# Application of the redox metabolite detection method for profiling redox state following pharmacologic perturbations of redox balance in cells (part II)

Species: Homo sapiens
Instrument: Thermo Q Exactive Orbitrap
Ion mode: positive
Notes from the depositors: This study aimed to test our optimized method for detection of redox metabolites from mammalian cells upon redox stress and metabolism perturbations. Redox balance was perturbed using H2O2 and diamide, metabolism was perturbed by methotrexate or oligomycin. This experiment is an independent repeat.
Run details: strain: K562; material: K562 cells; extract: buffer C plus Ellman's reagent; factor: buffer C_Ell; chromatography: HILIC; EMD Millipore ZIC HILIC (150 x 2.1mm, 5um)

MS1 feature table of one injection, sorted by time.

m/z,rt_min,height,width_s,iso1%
156.065,6.41,1.1e5,22,-
244.129,6.41,1.1e5,37,-
257.149,6.41,8.4e4,17,-
329.181,6.41,8.2e4,9,-
111.092,6.41,6.9e4,30,-
344.227,6.41,6.6e4,30,-
190.107,6.45,9.1e5,24,8
600.074,6.45,6.5e5,11,30
776.965,6.45,5.9e5,9,33
159.076,6.45,5.0e5,15,-
168.011,6.45,4.5e5,11,-
172.060,6.45,4.0e5,11,-
194.048,6.45,3.9e5,11,-
130.055,6.45,3.9e5,9,-
217.118,6.45,3.6e5,13,-
268.090,6.45,2.7e5,9,-
144.065,6.45,2.6e5,13,-
237.086,6.45,2.4e5,9,-
146.081,6.45,2.3e5,9,-
327.165,6.45,2.0e5,9,-
285.082,6.45,1.9e5,6,-
559.997,6.45,1.9e5,6,-
161.092,6.45,1.8e5,11,-
806.939,6.45,1.8e5,13,-
175.107,6.45,1.7e5,11,-
284.160,6.45,1.6e5,33,-
201.087,6.45,1.4e5,17,-
187.071,6.45,1.2e5,15,-
319.137,6.45,1.2e5,17,-
677.241,6.45,1.2e5,26,-
128.070,6.45,1.1e5,28,-
350.990,6.45,1.0e5,9,-
248.112,6.45,1.0e5,9,-
150.112,6.45,9.5e4,50,-
304.247,6.45,7.7e4,61,-
561.994,6.45,7.5e4,9,-
101.107,6.45,7.1e4,30,-
129.066,6.45,6.6e4,13,-
200.184,6.45,5.3e4,19,-
119.016,6.48,6.9e5,11,-
410.968,6.48,3.7e5,17,-
143.081,6.48,2.2e5,11,-
176.037,6.48,1.7e5,11,-
347.036,6.48,1.5e5,15,-
391.026,6.48,1.2e5,11,-
136.043,6.48,1.1e5,9,-
246.108,6.48,1.0e5,11,-
307.064,6.48,9.0e4,9,-
225.098,6.48,8.6e4,11,-
154.086,6.48,7.3e4,39,-
314.123,6.48,6.8e4,11,-
444.331,6.48,6.5e4,39,-
383.217,6.48,6.1e4,17,-
155.106,6.48,5.9e4,24,-
357.249,6.48,5.8e4,20,-
224.112,6.52,1.1e5,20,-
170.042,6.52,6.9e4,9,-
602.995,6.52,6.9e4,9,-
153.091,6.52,6.0e4,24,-
286.104,6.52,5.0e4,11,-
284.196,6.55,5.9e5,41,-
106.050,6.55,4.9e5,11,-
192.024,6.55,2.3e5,9,-
121.039,6.55,1.8e5,15,-
250.139,6.55,1.8e5,13,-
170.081,6.55,1.1e5,15,-
258.108,6.55,1.0e5,13,-
88.039,6.55,6.1e4,9,-
227.063,6.59,7.9e5,17,-
89.060,6.59,6.2e4,20,-
100.076,6.59,6.1e4,9,-
142.086,6.59,5.5e4,13,-
339.263,6.63,7.4e5,39,-
188.055,6.63,4.0e5,13,-
346.054,6.63,1.1e5,13,-
172.133,6.63,9.9e4,22,-
372.065,6.63,9.4e4,37,-
188.091,6.63,8.9e4,22,-
184.073,6.63,8.4e4,33,-
361.015,6.63,8.1e4,11,-
198.127,6.63,8.0e4,69,-
232.117,6.63,7.0e4,24,-
160.060,6.63,6.8e4,17,-
191.055,6.63,6.4e4,9,-
152.056,6.66,8.3e5,15,5
203.139,6.66,7.3e5,13,11
267.058,6.66,5.9e5,20,11
243.060,6.66,4.6e5,15,-
205.104,6.66,4.6e5,13,-
90.091,6.66,2.7e5,17,-
145.072,6.66,1.9e5,17,-
245.076,6.66,1.2e5,17,-
464.373,6.66,1.1e5,39,-
162.112,6.66,1.1e5,15,-
133.072,6.66,9.6e4,15,-
118.122,6.66,8.3e4,17,-
436.341,6.66,7.5e4,26,-
228.083,6.66,7.5e4,15,-
166.107,6.66,6.6e4,15,-
217.154,6.66,5.8e4,9,-
399.346,6.66,5.3e4,17,-
213.084,6.70,1.8e5,13,-
194.102,6.70,1.6e5,26,-
428.275,6.70,1.4e5,43,-
217.068,6.70,1.3e5,20,-
74.024,6.70,1.0e5,15,-
198.123,6.70,9.8e4,24,-
214.118,6.70,8.5e4,22,-
560.470,6.70,8.5e4,37,-
185.165,6.70,6.6e4,22,-
193.143,6.70,6.1e4,11,-
388.022,6.70,5.5e4,11,-
261.144,6.74,5.9e5,30,11
165.066,6.74,4.9e5,15,-
383.399,6.74,1.5e5,37,-
190.071,6.74,1.4e5,13,-
176.091,6.74,8.0e4,33,-
219.195,6.74,6.0e4,24,-
102.128,6.77,3.8e5,138,-
295.128,6.77,1.3e5,15,-
120.055,6.77,6.0e4,24,-
128.953,6.77,6.0e4,15,-
194.067,6.81,1.3e5,13,-
285.199,6.81,9.0e4,37,-
158.117,6.81,6.7e4,13,-
267.154,6.81,5.7e4,17,-
198.112,6.81,4.8e4,22,-
204.030,6.85,4.0e5,15,-
431.383,6.85,1.8e5,41,-
199.169,6.85,1.7e5,134,-
357.176,6.85,1.3e5,15,-
126.055,6.85,1.2e5,50,-
280.150,6.85,1.2e5,11,-
216.049,6.85,1.1e5,15,-
208.169,6.85,1.0e5,43,-
146.027,6.85,8.7e4,26,-
298.096,6.85,8.3e4,39,-
212.106,6.85,7.9e4,22,-
226.012,6.85,7.5e4,13,-
170.082,6.85,7.4e4,13,-
227.114,6.85,7.3e4,11,-
101.060,6.85,6.3e4,11,-
216.097,6.85,6.3e4,20,-
238.180,6.85,6.3e4,26,-
186.160,6.85,5.1e4,24,-
194.048,6.88,6.9e5,26,-
257.074,6.88,6.6e5,13,-
204.086,6.88,4.5e5,50,-
118.082,6.88,4.2e5,11,-
118.082,6.88,3.6e5,9,-
125.090,6.88,3.0e5,50,-
273.048,6.88,2.4e5,13,-
216.030,6.88,2.1e5,20,-
144.102,6.88,2.0e5,15,-
222.097,6.88,1.8e5,52,-
171.090,6.88,1.7e5,26,-
240.142,6.88,1.4e5,80,-
125.071,6.88,1.3e5,72,-
170.085,6.88,1.3e5,17,-
352.170,6.88,1.3e5,11,-
170.086,6.88,1.3e5,15,-
706.536,6.88,1.0e5,13,-
537.165,6.88,1.0e5,41,-
149.117,6.88,9.7e4,30,-
226.025,6.88,9.5e4,28,-
118.052,6.88,8.9e4,9,-
168.065,6.88,8.8e4,39,-
283.116,6.88,8.8e4,9,-
532.439,6.88,8.3e4,39,-
438.378,6.88,8.1e4,22,-
244.129,6.88,7.7e4,22,-
238.086,6.88,7.7e4,11,-
260.052,6.88,7.3e4,15,-
158.027,6.88,7.2e4,22,-
304.175,6.88,7.1e4,17,-
546.400,6.88,6.8e4,11,-
220.133,6.88,6.7e4,26,-
152.128,6.88,6.1e4,30,-
240.109,6.88,6.1e4,9,-
242.158,6.88,6.0e4,17,-
218.138,6.88,5.8e4,17,-
207.159,6.88,5.5e4,33,-
684.200,6.88,5.2e4,13,-
352.320,6.88,4.9e4,11,-
77.091,6.92,5.2e5,13,-
244.078,6.92,5.1e5,22,9
356.217,6.92,4.3e5,13,16
162.050,6.92,3.0e5,13,-
288.202,6.92,1.9e5,24,-
440.942,6.92,1.9e5,39,-
411.284,6.92,1.9e5,17,-
119.083,6.92,1.8e5,13,-
309.128,6.92,1.8e5,15,-
186.076,6.92,1.8e5,50,-
278.123,6.92,1.6e5,13,-
172.096,6.92,1.3e5,22,-
235.080,6.92,1.2e5,24,-
222.108,6.92,1.1e5,13,-
789.617,6.92,1.1e5,24,-
155.081,6.92,1.1e5,13,-
